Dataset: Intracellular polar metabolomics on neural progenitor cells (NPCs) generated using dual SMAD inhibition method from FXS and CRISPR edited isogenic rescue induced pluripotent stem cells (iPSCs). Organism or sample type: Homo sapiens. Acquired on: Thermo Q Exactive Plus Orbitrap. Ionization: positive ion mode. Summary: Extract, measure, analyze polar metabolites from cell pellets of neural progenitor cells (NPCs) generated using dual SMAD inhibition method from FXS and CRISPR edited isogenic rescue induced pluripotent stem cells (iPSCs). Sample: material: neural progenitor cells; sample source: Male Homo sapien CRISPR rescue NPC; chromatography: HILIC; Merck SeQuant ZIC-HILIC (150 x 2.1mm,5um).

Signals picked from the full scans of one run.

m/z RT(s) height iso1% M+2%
144.982 154 5.6e5 - -
247.166 154 5.3e5 - -
190.107 154 3.6e5 - -
192.138 154 3.0e5 - -
217.999 154 1.2e5 - -
210.112 154 9.1e4 - -
342.212 156 3.0e5 - -
393.151 156 2.6e5 - -
140.070 156 2.0e5 - -
311.170 156 1.5e5 - -
373.226 156 1.5e5 - -
207.017 156 1.0e5 - -
224.091 156 8.7e4 - -
181.026 157 4.1e5 - -
237.196 157 2.2e5 - -
437.177 157 2.2e5 - -
748.911 157 1.4e5 - -
111.044 157 1.3e5 - -
236.112 157 1.2e5 - -
127.032 157 1.1e5 - -
239.106 158 4.1e5 - -
169.072 158 1.7e5 - -
125.038 158 1.1e5 - -
125.082 158 1.1e5 - -
178.133 158 1.1e5 - -
813.618 158 1.0e5 - -
363.371 158 1.0e5 - -
386.238 160 3.0e5 - -
332.357 160 2.4e5 - -
433.283 160 1.9e5 - -
190.097 160 8.8e4 - -
91.052 161 3.0e5 - -
158.154 161 2.5e5 - -
138.091 161 2.3e5 - -
97.992 161 1.3e5 - -
87.100 161 9.3e4 - -
332.363 163 1.5e5 - -
230.102 163 1.4e5 - -
179.064 163 1.4e5 - -
212.118 164 2.4e5 - -
